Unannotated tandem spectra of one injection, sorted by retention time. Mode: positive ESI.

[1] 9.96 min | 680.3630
(680.371 100); (667.533 4); (58.039 3); (210.151 3); (451.903 3); (640.491 2); (533.529 2); (639.360 2); (585.999 2); (371.181 2); (565.301 2); (534.346 2); (539.397 2); (123.094 1); (365.148 1); (675.598 1); (381.977 1); (440.222 1)

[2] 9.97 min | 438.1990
(227.206 100); (339.168 40); (227.192 23); (339.153 19); (397.229 18); (117.937 15); (371.166 15); (403.229 13); (119.054 12); (133.088 11); (317.175 9); (122.117 8); (314.202 8); (332.264 8); (357.151 8); (188.056 8); (238.143 7); (175.070 7)

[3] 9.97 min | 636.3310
(339.172 100); (557.796 60); (133.096 55); (133.086 50); (321.239 41); (567.676 39); (566.563 37); (491.872 33); (476.321 32); (562.147 30); (623.771 29)

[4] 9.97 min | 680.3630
(600.806 100); (481.211 77); (639.041 72); (487.844 68); (291.118 66); (564.092 64); (670.645 64); (367.198 53); (509.312 53); (635.239 51); (377.207 49); (443.126 49); (510.352 47); (662.356 45); (621.403 43); (631.313 43); (670.418 43); (373.051 40)

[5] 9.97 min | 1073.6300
(1073.626 100); (1040.867 15); (976.456 10); (869.607 9); (980.678 8); (814.753 8); (688.355 7); (996.956 7); (1021.142 7); (383.196 6); (668.385 6); (743.678 6); (853.355 6); (1006.524 6); (1025.395 6); (1033.457 6); (965.575 6); (1028.318 6)

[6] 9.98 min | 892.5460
(892.544 100); (875.514 26); (876.517 22); (771.472 13); (875.561 10); (133.084 10); (177.111 8); (225.127 6); (265.173 5); (134.095 5); (373.219 5); (133.092 5); (105.071 5); (397.259 4); (375.226 4); (309.189 4); (235.145 4); (373.232 4)

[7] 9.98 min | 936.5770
(936.574 100); (133.090 18); (919.534 11); (920.554 10); (921.590 8); (177.112 5); (177.121 5); (919.577 5); (774.396 4); (747.403 4); (89.060 4); (211.139 4); (353.231 3); (373.217 3); (815.500 3); (665.403 3); (534.518 3); (251.141 2)

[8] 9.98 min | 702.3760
(702.385 100); (387.139 11); (105.071 3); (441.740 3); (662.386 3); (660.319 3); (464.182 3); (353.224 2); (371.166 2); (434.151 2); (267.155 2); (488.262 2); (499.190 2); (355.084 1); (662.661 1); (353.274 1); (515.748 1); (355.129 1)

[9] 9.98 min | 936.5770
(936.571 100); (919.543 22); (133.086 17); (920.553 16); (177.114 8); (373.220 5); (225.134 5); (309.192 4); (105.069 3); (265.172 3); (89.067 3); (221.140 3); (221.152 3); (417.240 2); (397.239 2); (596.357 2); (131.070 2); (919.616 2)

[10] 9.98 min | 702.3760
(205.154 100); (371.161 93); (535.365 70); (621.390 68); (662.407 67); (542.085 62); (387.125 61); (546.309 61); (661.387 59); (387.137 50); (459.449 49); (301.074 43); (615.397 41); (528.083 39); (621.421 39); (457.878 37); (680.383 37); (419.324 34)

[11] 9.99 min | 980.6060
(980.595 100); (963.562 17); (964.561 10); (964.596 9); (133.084 7); (720.776 5); (89.059 4); (177.112 3); (309.190 3); (485.279 3); (441.263 3); (313.187 3); (859.511 3); (265.167 2); (353.197 2); (355.212 2); (549.337 2); (964.738 2)

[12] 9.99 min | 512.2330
(105.075 100); (105.067 79); (200.119 75); (259.048 53); (490.265 53); (147.108 51); (406.349 47); (453.375 46); (490.745 43); (225.126 42); (312.188 37); (350.194 35); (166.091 34); (295.240 34); (77.048 29); (91.061 29); (89.063 28); (165.022 28)

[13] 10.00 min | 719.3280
(719.338 100); (371.167 24); (371.153 9); (372.164 9); (565.753 5); (105.078 5); (636.137 4); (335.239 4); (89.062 4); (358.735 4); (636.347 3); (637.398 3); (696.851 3); (213.119 3); (177.121 3); (526.274 3); (660.290 3); (101.062 3)

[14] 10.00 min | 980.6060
(980.598 100); (964.562 14); (963.571 8); (133.085 5); (177.115 5); (105.072 3); (964.615 2); (175.101 2); (761.702 2); (853.500 2); (397.250 2); (223.151 2); (593.378 2); (371.201 2); (829.232 2); (89.058 1); (681.424 1); (178.126 1)

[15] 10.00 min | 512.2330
(105.073 100); (371.171 90); (494.270 63); (431.135 58); (269.151 51); (105.065 50); (425.878 48); (372.162 46); (177.162 45); (364.253 43); (408.198 40); (170.199 38); (87.050 36); (482.756 35); (105.079 35); (297.260 33); (444.294 32); (406.174 31)

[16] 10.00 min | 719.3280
(719.338 100); (371.168 41); (595.197 7); (371.148 6); (372.159 4); (709.865 3); (330.666 3); (636.708 3); (297.678 3); (577.192 3); (319.694 3); (591.354 3); (635.059 3); (101.060 2); (451.973 2); (89.058 2); (133.086 2); (663.199 2)

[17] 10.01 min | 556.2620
(105.070 100); (241.112 46); (133.083 39); (279.105 39); (265.169 32); (512.755 30); (534.260 30); (432.269 21); (268.147 20); (534.773 18); (534.287 17); (440.223 16); (106.069 14); (237.143 14); (541.988 14); (131.073 13); (162.024 13); (134.093 12)

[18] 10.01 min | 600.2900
(105.074 100); (570.323 86); (490.235 85); (318.236 74); (578.297 61); (429.146 59); (578.787 55); (372.184 53); (175.111 51); (433.188 47); (371.135 45); (155.098 44); (431.738 42); (273.115 41); (353.219 41); (387.135 40); (542.362 40); (568.794 40)

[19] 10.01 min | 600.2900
(105.072 100); (600.295 83); (225.134 52); (133.088 52); (105.062 49); (371.165 40); (500.782 37); (177.115 25); (578.300 23); (556.786 22); (578.275 19); (177.109 19); (230.061 17); (307.184 17); (495.328 17); (311.301 16); (103.061 16); (225.109 16)

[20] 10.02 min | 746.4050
(746.412 100); (227.200 3); (706.198 2); (227.190 2); (646.280 1); (83.083 1); (184.087 1); (652.008 1); (688.479 1); (211.124 1); (245.112 1); (416.141 1); (201.101 1); (227.213 1); (694.827 1); (370.152 1); (664.967 1); (704.951 1)

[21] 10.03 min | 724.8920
(724.902 100); (266.176 2); (445.939 1); (323.168 1); (329.217 1); (646.496 1); (685.438 1); (687.121 1); (644.833 1); (711.721 1); (316.190 1); (716.500 1); (298.162 1); (105.068 1); (98.091 1); (339.662 1); (540.921 1); (551.252 1)

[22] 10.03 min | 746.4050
(746.412 100); (351.264 2); (534.272 2); (289.159 1); (578.296 1); (89.056 1); (711.466 1); (570.327 1); (665.340 1); (253.140 1); (701.336 1); (665.281 1); (203.094 1); (161.096 1); (636.364 1); (738.943 1); (599.472 1); (663.129 1)

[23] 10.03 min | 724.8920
(724.902 100); (539.961 2); (643.245 2); (512.258 1); (373.160 1); (557.945 1); (702.062 1); (133.095 1); (165.088 1); (185.011 1); (501.078 1); (536.254 1); (597.264 1); (271.140 1); (699.893 1); (438.851 1); (276.992 1); (457.928 1)

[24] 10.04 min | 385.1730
(235.988 100); (266.150 78); (183.047 73); (326.254 73); (345.244 70); (236.098 68); (89.057 65); (133.100 65); (325.336 65); (268.027 59); (165.064 57); (119.081 54); (271.187 54); (273.113 54); (155.063 51); (193.041 51); (95.083 49); (190.050 49)

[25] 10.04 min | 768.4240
(768.429 100); (416.145 9); (371.184 7); (151.103 5); (563.132 5); (687.350 5); (743.386 5); (527.076 4); (374.169 4); (708.375 4); (354.123 3); (367.243 3); (722.360 3); (105.068 3); (371.163 3); (471.121 3); (571.004 3); (723.281 3)

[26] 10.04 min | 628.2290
(516.277 100); (268.298 85); (518.278 33); (517.274 29); (547.004 24); (267.087 23); (293.138 23); (305.944 22); (327.200 22); (609.003 21); (352.147 19); (444.220 17); (269.314 16); (281.119 15); (399.129 15); (233.131 15); (341.828 14); (373.059 14)

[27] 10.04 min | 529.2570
(365.141 100); (365.156 71); (366.156 34); (365.169 30); (406.176 22); (210.085 17); (138.065 15); (366.175 14); (191.124 12); (237.115 11); (366.137 9); (123.045 7); (429.215 7); (387.151 6); (110.035 6); (488.149 6); (210.096 5); (214.110 5)

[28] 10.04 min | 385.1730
(368.254 100); (340.319 88); (148.992 80); (107.054 78); (218.108 76); (80.953 73); (143.008 68); (235.170 68); (233.078 66); (155.114 63); (206.159 63); (297.169 63); (157.093 61); (302.296 59); (214.129 56); (217.076 56); (88.039 54); (300.168 54)

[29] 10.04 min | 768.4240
(768.425 100); (420.177 24); (376.185 15); (397.137 14); (726.803 12); (600.265 11); (347.885 11); (570.856 11); (733.518 10); (567.228 10); (539.944 8); (568.982 8); (601.244 8); (653.187 8); (685.942 8); (727.376 7); (707.489 7); (443.214 7)

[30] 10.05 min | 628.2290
(268.298 100); (516.268 99); (516.305 96); (425.116 51); (315.195 45); (326.340 45); (480.214 45); (303.234 37); (173.103 35); (401.205 32); (285.219 28); (375.257 28); (569.331 28); (483.283 27); (454.352 26); (268.317 24); (522.982 24); (100.112 23)

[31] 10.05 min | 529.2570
(365.146 100); (366.153 27); (210.095 23); (110.035 15); (138.070 12); (406.172 11); (110.045 8); (123.046 8); (237.110 8); (383.165 7); (315.164 4)

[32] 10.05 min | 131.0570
(91.055 100); (115.055 34); (98.962 21); (129.069 19); (116.061 18); (124.971 11); (124.965 9); (97.956 9); (89.045 6); (92.054 5); (124.958 5); (127.055 5)

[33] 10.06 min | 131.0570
(91.056 100); (124.966 34); (115.059 33); (115.053 28); (98.963 18); (98.972 13); (128.070 11); (116.068 11); (115.047 9); (116.061 9); (64.019 6); (128.061 6); (97.961 6); (106.081 6); (92.057 5); (65.040 5); (117.061 5); (129.085 5)

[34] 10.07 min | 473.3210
(351.174 100); (391.199 97); (350.171 91); (351.156 44); (391.185 38); (392.219 33); (337.023 28); (299.140 28); (144.079 26); (171.063 26); (430.344 18); (428.288 17); (227.183 16); (317.158 16); (335.275 16); (347.183 16); (393.209 16); (207.109 15)

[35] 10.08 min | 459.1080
(81.080 100); (343.221 92); (270.247 80); (169.131 41); (401.330 39); (421.266 31); (441.297 31); (321.223 29); (377.129 28); (279.009 27); (259.114 25); (341.289 25); (350.356 25); (404.201 25); (442.167 25); (125.133 24); (151.077 24); (289.147 24)

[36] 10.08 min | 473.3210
(392.196 100); (351.175 59); (350.178 40); (96.050 33); (350.162 30); (351.163 28); (432.216 24); (196.087 21); (265.172 20); (433.225 20); (465.347 20); (227.196 19); (255.046 18); (351.132 18); (415.277 18); (205.203 18); (229.207 17); (272.166 17)

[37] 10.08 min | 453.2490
(371.164 100); (372.165 17)

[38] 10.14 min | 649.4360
(339.107 100); (389.149 87); (535.183 82); (444.010 71); (458.026 68); (485.347 68); (647.512 66); (532.309 63); (295.034 61); (302.180 53); (220.091 50); (645.810 50); (222.057 47); (262.121 47); (307.172 47); (371.166 47); (563.307 47)

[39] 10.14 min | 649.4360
(649.445 100); (567.255 12); (525.218 8); (324.153 7); (372.161 6); (451.357 6); (371.168 5); (347.192 5); (162.097 5); (470.863 5); (483.058 5); (503.939 5); (534.641 5); (354.232 4); (615.234 4); (140.064 4); (224.042 4); (358.835 4)

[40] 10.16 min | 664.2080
(554.255 100); (344.307 58); (552.258 41); (555.266 23); (328.167 22); (346.328 22); (633.343 21); (122.054 18); (345.311 17); (408.307 17); (444.296 16); (554.279 15); (112.115 13); (337.754 12); (386.154 11); (512.089 10); (647.493 10); (240.057 10)

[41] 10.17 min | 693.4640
(693.470 100); (658.514 12); (427.304 12); (648.219 9); (165.099 8); (282.100 8); (611.054 8); (503.282 7); (644.403 7); (647.978 7); (544.279 7); (652.966 7); (453.139 6); (563.794 6); (569.034 6); (279.191 6); (491.083 6); (615.447 6)

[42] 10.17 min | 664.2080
(554.256 100); (344.308 64); (552.277 28); (552.258 28); (344.295 23); (553.262 23); (346.301 21); (345.308 20); (555.259 20); (270.126 20); (488.661 19); (392.217 18); (491.097 18); (259.136 16); (345.323 16); (624.261 15); (552.244 14); (362.414 13)

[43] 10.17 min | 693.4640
(652.379 100); (160.038 64); (226.904 61); (323.207 59); (652.426 51); (490.327 42); (352.214 41); (388.167 41); (585.755 39); (603.388 37); (243.022 34); (103.043 32); (616.229 32); (625.257 32); (680.956 32); (684.870 32); (212.150 30); (273.144 30)

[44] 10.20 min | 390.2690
(390.274 100); (175.115 99); (175.110 65); (109.107 64); (368.731 62); (183.016 58); (350.189 47); (348.026 41); (333.067 37); (104.112 34); (350.160 34); (146.039 33); (166.165 33); (179.133 33); (181.132 33); (282.074 33); (285.184 33); (344.131 33)

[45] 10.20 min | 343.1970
(187.111 100); (187.120 40); (188.117 35); (145.109 34); (175.112 16); (343.200 12); (160.089 12); (247.146 12); (302.106 12); (261.155 11); (95.090 11); (253.145 10); (294.242 8); (303.251 8); (185.094 8); (301.066 8); (227.175 8); (133.031 7)

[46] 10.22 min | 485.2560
(444.207 100); (133.089 74); (291.230 63); (142.088 44); (231.138 42); (245.026 42); (123.048 39); (445.233 37); (220.977 35); (301.141 35); (220.967 32); (241.186 31); (426.260 31); (426.845 31); (127.077 30); (386.038 30); (405.329 30); (445.208 28)

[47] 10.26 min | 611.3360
(371.167 100); (381.177 83); (242.933 64); (513.339 64); (210.159 59); (233.181 57); (571.014 57); (258.196 53); (323.144 53); (529.352 43); (441.910 41); (364.203 38); (310.302 36); (386.115 36); (101.108 34); (530.105 34); (552.108 34); (565.406 34)

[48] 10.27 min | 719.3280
(719.322 100); (371.174 58); (679.422 39); (371.157 33); (649.653 26); (599.991 25); (441.299 18); (603.330 14); (578.305 13); (593.384 13); (673.674 13); (372.163 12); (444.779 12); (634.339 12); (465.974 12); (274.863 11); (342.317 11); (372.839 11)

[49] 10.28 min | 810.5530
(810.549 100); (133.087 31); (793.530 18); (131.073 14); (794.529 13); (291.229 11); (179.110 11); (648.811 10); (667.389 9); (357.248 9); (175.084 8); (177.124 8); (553.063 7); (710.258 7); (291.246 7); (768.871 7); (724.903 6); (640.677 6)

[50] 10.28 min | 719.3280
(371.166 100); (371.189 25); (301.079 21); (576.938 14); (530.321 13); (155.094 11); (352.188 11); (510.172 10); (637.374 9); (456.148 9); (633.976 9); (697.910 9); (465.202 8); (548.324 8); (572.380 8); (588.028 8); (378.997 8); (407.271 8)

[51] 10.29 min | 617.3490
(460.306 100); (204.068 81); (455.318 62); (210.135 60); (291.231 60); (165.093 55); (269.101 55); (292.228 53); (495.091 53); (239.246 51); (343.222 51); (247.203 49); (177.113 47); (201.162 47); (408.264 47); (373.240 45); (387.145 45); (421.262 45)

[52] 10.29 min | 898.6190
(898.612 100); (879.822 16); (131.069 7); (177.115 6); (551.438 5); (89.064 5); (299.190 5); (372.182 5); (375.171 5); (564.164 5); (820.334 5); (859.527 5); (371.158 5); (828.251 5); (881.580 4); (511.100 4); (695.348 4); (854.317 4)

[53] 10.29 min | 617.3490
(291.230 100); (89.061 82); (594.797 77); (432.326 74); (89.056 72); (121.063 62); (371.157 62); (387.129 49); (483.292 48); (528.276 46); (532.195 43); (201.130 39); (385.285 39); (387.830 39); (534.644 39); (576.958 38); (287.176 34); (507.373 34)

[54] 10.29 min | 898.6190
(898.612 100); (177.119 12); (882.561 10); (883.600 10); (523.805 10); (87.049 9); (211.137 8); (167.123 8); (219.117 7); (881.597 7); (176.102 6); (860.032 6); (816.919 5); (177.114 5); (175.098 4); (881.777 4); (767.143 4); (163.072 4)

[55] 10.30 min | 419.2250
(221.052 100); (248.212 97); (149.030 92); (105.074 89); (402.296 83); (107.047 78); (287.149 72); (136.056 69); (221.111 67); (281.125 67); (292.199 61); (334.049 58); (168.989 56); (214.112 56); (199.028 53); (384.952 53); (218.092 50); (357.313 50)

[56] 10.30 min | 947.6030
(947.591 100); (759.837 4); (291.122 3); (855.982 3); (602.177 3); (901.460 2); (121.068 2); (341.266 2); (214.827 2); (503.112 2); (593.190 2); (141.054 2); (558.229 2); (885.169 2); (535.126 2)

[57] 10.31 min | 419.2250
(261.161 100); (337.219 93); (338.198 80); (419.227 72); (191.148 59); (284.166 51); (359.291 47); (276.258 46); (402.228 42); (184.981 41); (263.146 34); (378.212 34); (337.202 32); (338.025 32); (378.198 32); (231.192 31); (314.838 31); (321.142 31)

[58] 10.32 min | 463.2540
(350.136 100); (246.975 74); (377.299 64); (385.305 57); (103.058 49); (305.114 49); (365.115 49); (149.061 48); (174.988 42); (381.170 41); (129.070 39); (337.268 39); (444.937 39); (150.101 36); (233.995 36); (422.700 36); (149.025 35); (82.944 33)

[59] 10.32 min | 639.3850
(419.250 100); (288.955 72); (221.153 60); (121.043 55); (621.517 53); (262.867 48); (364.403 47); (551.322 47); (470.960 43); (577.251 43); (621.030 43); (101.085 41); (336.231 41); (596.167 41); (476.936 40); (577.380 38); (244.122 36); (526.839 36)

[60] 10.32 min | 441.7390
(199.103 100); (415.210 85); (146.071 71); (95.087 63); (398.252 50); (119.089 48); (163.124 48); (401.252 48); (131.082 46); (299.255 46); (302.182 46); (218.897 44); (319.245 44); (136.067 42); (401.230 42); (246.026 38); (405.141 38); (137.057 35)

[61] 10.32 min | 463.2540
(385.292 100); (230.192 49); (423.249 48); (385.283 43); (445.095 40); (178.030 35); (349.235 26); (363.219 26); (381.168 24); (176.093 21); (174.122 20); (358.128 20); (407.113 20); (319.227 19); (95.086 18); (170.091 18); (265.130 18); (178.016 17)

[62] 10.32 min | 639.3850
(397.811 100); (438.260 72); (577.167 67); (191.132 61); (338.220 61); (524.257 61); (390.094 56); (541.375 56); (551.325 56); (355.041 54); (279.246 52); (385.198 50); (533.094 50); (301.166 46); (346.877 46); (475.133 46); (622.475 46); (271.094 43)

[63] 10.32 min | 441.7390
(105.080 100); (275.112 89); (128.072 71); (184.180 71); (198.190 66); (192.868 55); (256.971 55); (301.081 53); (130.111 50); (289.952 47); (331.108 47); (346.982 47); (402.086 47)

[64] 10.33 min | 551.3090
(117.095 100); (187.123 66); (263.169 33); (259.216 28); (421.657 25); (481.546 21); (389.068 18); (427.685 17); (493.477 17); (187.035 17); (269.176 17); (353.187 17); (534.440 17); (155.104 15); (435.245 15); (447.036 15); (533.198 14); (85.102 14)

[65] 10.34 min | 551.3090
(365.935 100); (384.190 64); (440.767 60); (520.330 39); (317.087 34); (355.302 33); (80.049 30); (202.121 30); (354.226 30); (323.219 29); (495.740 29); (82.948 28); (289.271 28); (519.339 28); (529.799 28); (133.084 26); (289.213 25); (239.120 24)

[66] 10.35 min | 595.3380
(513.078 100); (355.150 95); (328.179 84); (225.121 77); (162.090 59); (103.075 47); (327.037 44); (511.145 44); (353.158 42); (466.796 39); (573.687 39); (247.048 38); (413.196 36); (460.152 36); (567.331 34); (580.222 34); (349.185 33); (559.291 31)

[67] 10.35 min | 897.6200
(897.618 100); (837.607 6); (319.263 5); (816.927 4); (815.854 4); (177.108 3); (771.226 3); (881.558 3); (837.282 3); (221.141 3); (307.144 3); (689.343 3); (603.669 2); (634.369 2); (695.676 2); (729.279 2); (856.957 2)

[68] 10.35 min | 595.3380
(595.342 100); (302.838 22); (362.969 17); (253.209 15); (185.050 13); (179.076 11); (244.113 11); (319.224 11); (193.113 10); (517.488 9); (555.334 9); (353.203 8); (537.297 8); (290.207 8); (577.178 8); (353.162 7); (385.013 7); (393.064 7)

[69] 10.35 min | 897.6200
(897.609 100); (670.985 19); (649.155 9); (621.177 7); (771.337 6); (339.107 5); (772.841 5); (619.274 5); (259.015 4); (392.820 4); (475.106 4); (754.890 4); (221.132 4)

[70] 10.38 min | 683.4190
(310.358 100); (568.793 100); (468.270 78); (666.453 65); (417.059 63); (422.134 56); (620.773 56); (109.100 54); (417.245 52); (429.095 52); (536.291 52); (599.404 50); (396.194 46); (641.332 46); (483.316 43); (542.979 41); (603.002 41); (515.895 39)

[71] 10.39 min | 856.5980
(856.599 100); (733.879 16); (833.828 8); (807.843 7); (463.508 6); (647.418 5); (185.070 5); (289.158 5); (472.169 5); (739.351 5); (773.957 5); (806.888 5); (139.914 4); (721.043 4)

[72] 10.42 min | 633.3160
(140.076 100); (236.116 69); (473.111 68); (592.381 65); (587.310 59); (133.089 45); (433.194 42); (397.036 41); (396.199 37); (428.701 35); (413.921 34); (589.161 34); (265.105 32); (383.015 32); (535.095 32); (172.054 31); (541.944 31); (172.096 30)

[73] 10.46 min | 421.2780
(374.303 100); (375.303 44); (281.182 27); (263.175 26); (250.185 22); (376.307 17); (374.285 14); (363.745 14); (336.303 13); (146.992 12); (374.327 10); (204.133 9); (349.254 9); (360.256 9); (172.185 7); (173.026 7); (335.198 7); (339.049 6)

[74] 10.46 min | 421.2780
(374.308 100); (375.316 14); (281.190 13); (375.305 7); (250.185 7); (263.177 7); (224.102 7); (221.058 6); (255.095 5); (159.998 5); (207.142 5); (404.441 4); (126.065 4); (375.184 4); (381.164 4)

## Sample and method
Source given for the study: cover crops
Preparation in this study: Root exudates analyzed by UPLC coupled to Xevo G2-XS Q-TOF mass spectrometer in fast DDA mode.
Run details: material: root exudate
Dataset: CoverCrop RootExudates LCMS/MS DDA
Tags: cover crops
